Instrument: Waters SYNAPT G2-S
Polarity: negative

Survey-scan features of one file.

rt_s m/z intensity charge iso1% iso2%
411 1029.573 1.0e5 1 53 21
411 1119.543 1.4e4 1 58 27
412 514.284 1.3e7 1 24 6
412 516.375 5.8e3 - - -
412 1187.529 4.3e3 1 66 -
413 650.259 2.1e4 - - -
413 718.245 1.0e4 1 33 8
413 786.233 5.3e3 1 35 -
417 510.252 9.2e3 1 33 -
418 496.273 7.1e4 1 25 -
418 564.261 6.9e3 1 28 27
421 369.228 2.7e5 1 17 2
421 437.215 6.9e4 1 20 3
421 505.203 1.1e4 1 19 -
421 573.189 5.5e3 1 22 -
424 487.237 3.5e4 1 24 8
424 509.218 8.3e3 1 27 12
424 515.243 4.7e3 1 26 9
425 561.309 6.8e3 1 29 14
425 476.232 4.4e3 - - -
426 528.300 5.0e3 - - -
427 165.979 7.4e3 - - -
427 112.986 4.7e3 1 6 -
430 174.956 5.1e3 - - -
430 559.269 4.5e3 1 42 11
432 295.609 1.8e4 2 31 -
432 464.301 1.0e4 1 33 -
432 515.268 6.8e3 1 36 -
433 269.046 1.2e4 - - -
433 369.228 8.7e3 1 21 -
434 633.409 5.5e3 1 45 -
434 517.283 5.2e3 1 25 -
434 603.295 4.7e3 1 31 15
436 498.289 2.2e5 1 23 8
436 566.276 2.1e4 1 27 -
438 647.321 4.7e3 1 35 -
439 313.119 4.6e3 - - -
441 481.207 5.7e3 1 27 -
442 691.347 4.6e3 1 37 -
442 309.082 4.2e3 1 16 -
443 517.317 8.7e3 1 33 5
443 585.304 5.0e3 1 28 -
444 531.299 9.7e3 1 26 9
446 285.126 2.6e4 1 15 -
446 369.228 7.7e3 1 23 4
446 437.215 4.8e3 1 27 8
446 407.280 4.6e3 - - -
446 684.210 4.4e3 1 34 15
447 296.617 2.7e5 2 29 -
447 616.223 3.7e4 1 26 12
447 594.241 5.7e3 1 34 17
448 331.249 4.3e3 - - -
449 313.119 1.4e4 1 17 -
455 149.061 5.1e3 - - -
455 217.048 5.0e3 - - -
456 329.233 1.9e4 1 19 -
456 397.220 4.8e3 1 23 -
457 447.134 2.8e4 1 17 7
457 501.322 1.5e4 1 33 6
457 569.310 7.4e3 - - -
457 355.248 5.7e3 - - -
458 353.233 4.1e4 1 19 -
458 421.220 1.3e4 1 21 -
460 407.280 4.6e4 1 23 -
460 464.302 1.6e4 1 33 5
460 475.267 1.5e4 - - -
460 443.171 8.4e3 1 29 -
461 545.315 1.4e4 1 28 -
461 689.423 7.0e3 1 34 10
463 269.139 7.8e3 1 15 -
463 337.127 6.4e3 - - -
464 315.197 6.2e4 1 18 -
464 419.205 5.6e4 1 21 -
464 333.207 5.4e4 1 18 -
464 351.218 2.8e4 1 22 -
464 271.207 2.7e4 1 19 -
464 725.424 9.5e3 - - -
464 355.189 8.0e3 - - -
464 487.192 7.2e3 - - -
464 401.194 6.0e3 - - -
464 189.129 5.9e3 - - -
464 233.118 4.2e3 - - -
465 407.280 4.6e4 1 20 4
465 475.267 1.8e4 1 28 -
465 453.286 7.6e3 - - -
465 543.255 4.1e3 - - -
466 293.087 8.4e3 1 18 -
466 283.110 5.6e3 1 15 -
466 369.228 4.2e3 1 24 -
467 317.212 1.5e4 1 21 -
467 421.220 7.6e3 1 27 -
467 353.233 6.0e3 1 18 -
467 335.222 4.7e3 1 26 -
470 443.171 1.8e4 1 25 4
470 511.158 4.3e3 - - -
471 405.264 1.3e5 1 21 -
471 473.252 1.8e4 1 26 -
471 835.532 9.2e3 1 53 -
471 659.343 5.2e3 1 38 -
472 407.280 4.7e5 1 20 3
472 475.267 1.1e5 1 23 4
472 453.285 3.7e4 1 24 -
472 837.548 1.6e4 1 54 -
472 543.255 1.5e4 1 28 7
472 315.196 1.4e4 1 22 -
472 815.566 1.0e4 - - -
472 271.207 9.5e3 - - -
472 611.242 7.1e3 1 33 -
472 312.125 6.5e3 1 17 -
472 419.205 5.7e3 - - -
472 233.118 5.1e3 - - -
472 189.129 4.6e3 - - -
472 355.189 4.5e3 - - -
475 329.233 4.5e3 - - -
476 443.170 6.3e3 1 25 -
478 293.179 1.1e4 1 17 5
480 405.264 3.6e4 1 21 -
480 269.131 3.4e4 1 14 2
480 473.252 1.2e4 1 27 -
480 149.061 4.6e3 - - -
481 599.309 4.3e3 - - -
482 941.510 1.5e4 - - -
482 267.114 8.0e3 1 20 -
485 515.302 9.0e3 1 32 7
486 501.321 1.8e4 1 30 -
486 569.308 4.2e3 1 42 -
488 251.132 5.2e3 1 16 -
488 804.568 4.6e3 - - -
490 149.061 5.9e3 - - -
491 405.264 9.2e4 1 22 -
491 473.251 3.8e4 1 24 -
491 451.269 3.0e4 1 25 -
491 541.239 6.0e3 1 32 -
491 911.498 4.1e3 - - -
492 395.310 8.1e3 - - -
492 288.619 6.4e3 2 42 -
493 209.155 1.3e5 1 10 -
493 321.132 6.2e4 1 13 -
493 529.277 3.2e4 - - -
493 253.144 2.1e4 - - -
493 277.142 4.1e3 - - -
494 617.272 2.3e4 1 30 -
497 411.305 1.6e6 1 22 3
497 845.598 1.4e5 1 45 -
497 479.292 1.0e5 1 23 4
497 819.591 2.9e4 - - -
497 547.279 1.2e4 1 29 -
497 1168.864 9.5e3 1 80 -
497 913.585 9.4e3 - - -
497 457.310 7.9e3 1 25 -
497 469.261 6.5e3 1 31 -
498 407.280 4.9e5 1 21 3
498 841.573 6.7e4 1 48 15
498 475.267 3.4e4 1 29 5
498 410.298 2.1e4 - - -
498 909.557 7.2e3 - - -
498 838.552 6.2e3 1 23 26
498 543.255 5.4e3 - - -
498 615.267 4.1e3 - - -
500 371.207 1.0e4 - - -
501 261.115 1.5e5 1 13 1
501 293.086 1.2e5 1 15 4
501 661.358 9.5e3 - - -
501 485.327 5.1e3 - - -
502 455.241 1.6e4 1 18 -
503 395.310 1.2e6 1 22 2
503 463.297 1.6e5 1 23 -
503 813.608 9.1e4 - - -
503 441.315 7.0e4 1 24 4
503 791.626 5.7e4 - - -
503 391.285 1.8e4 - - -
503 531.284 1.3e4 1 28 9
503 881.595 1.3e4 - - -
503 1152.869 1.3e4 1 71 32
503 453.268 7.1e3 - - -
503 599.272 5.7e3 1 34 -
504 295.158 4.2e3 - - -
508 265.148 1.6e5 1 11 3
508 261.115 9.7e4 1 14 -
508 529.256 5.7e3 1 25 -
509 267.114 2.2e4 1 17 -
509 333.135 5.4e3 1 15 -
510 499.306 1.5e4 1 30 -
510 347.097 8.0e3 1 23 -
511 595.288 8.8e4 1 26 6
512 619.288 5.5e5 1 27 5
512 643.288 2.8e4 1 29 7
512 687.275 1.7e4 1 29 7
512 408.221 1.6e4 1 25 -
513 297.153 1.0e4 1 16 5
513 481.256 5.3e3 1 21 -
516 267.114 3.5e4 - - -
516 360.221 5.4e3 - - -
518 321.210 7.0e3 1 19 -
521 374.244 5.0e4 1 18 -
521 469.257 1.6e4 - - -
521 395.310 5.3e3 - - -
523 277.184 3.7e5 1 11 3
523 345.171 1.2e4 1 18 5
524 621.303 4.9e4 1 27 7
